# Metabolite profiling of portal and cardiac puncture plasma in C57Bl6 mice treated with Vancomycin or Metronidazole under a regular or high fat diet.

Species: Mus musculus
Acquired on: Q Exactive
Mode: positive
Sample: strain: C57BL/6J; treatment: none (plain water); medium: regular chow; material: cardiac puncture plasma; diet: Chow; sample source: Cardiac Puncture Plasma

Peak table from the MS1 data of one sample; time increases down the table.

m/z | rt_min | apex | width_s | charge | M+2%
102.127 | 12.55 | 2.2e6 | 26 | - | -
163.132 | 12.55 | 7.0e5 | 20 | - | -
171.148 | 12.56 | 5.1e5 | 16 | - | -
79.021 | 12.58 | 2.3e6 | 2 | - | -
128.070 | 12.61 | 1.9e5 | 16 | - | -
79.021 | 12.62 | 2.5e6 | 1 | - | -
167.012 | 12.70 | 6.6e5 | 3 | - | -
79.021 | 12.70 | 2.6e6 | 2 | - | -
128.070 | 12.71 | 1.9e5 | 10 | - | -
132.101 | 12.72 | 1.9e5 | 16 | - | -
163.132 | 12.73 | 7.0e5 | 16 | - | -
167.012 | 12.73 | 7.1e5 | 2 | - | -
79.021 | 12.74 | 2.5e6 | 2 | - | -
75.099 | 12.76 | 3.8e5 | 4 | - | -
167.012 | 12.76 | 7.0e5 | 6 | - | -
171.148 | 12.76 | 5.0e5 | 2 | - | -
125.985 | 12.78 | 8.1e5 | 19 | - | -
118.085 | 12.80 | 1.8e5 | 22 | - | -
79.021 | 12.85 | 2.4e6 | 1 | - | -
128.070 | 12.86 | 1.9e5 | 4 | - | -
79.021 | 12.90 | 2.4e6 | 2 | - | -
163.132 | 12.90 | 6.8e5 | 11 | - | -
167.012 | 12.93 | 6.7e5 | 6 | - | -
167.012 | 12.96 | 6.3e5 | 7 | - | -
128.070 | 12.96 | 1.8e5 | 4 | - | -
132.101 | 12.98 | 2.1e5 | 18 | - | -
79.021 | 12.98 | 2.6e6 | 6 | - | -
171.148 | 13.00 | 4.6e5 | 1 | - | -
135.101 | 13.00 | 2.3e5 | 21 | - | -
144.981 | 13.01 | 3.2e5 | 10 | - | -
171.148 | 13.06 | 5.3e5 | 5 | - | -
128.070 | 13.06 | 1.9e5 | 7 | - | -
126.054 | 13.08 | 2.2e5 | 321 | - | -
163.132 | 13.12 | 6.8e5 | 5 | - | -
163.132 | 13.15 | 7.0e5 | 2 | - | -
171.148 | 13.15 | 4.9e5 | 1 | - | -
128.070 | 13.16 | 1.8e5 | 7 | - | -
144.981 | 13.18 | 3.1e5 | 18 | - | -
79.021 | 13.22 | 2.4e6 | 1 | - | -
167.012 | 13.22 | 7.3e5 | 15 | - | -
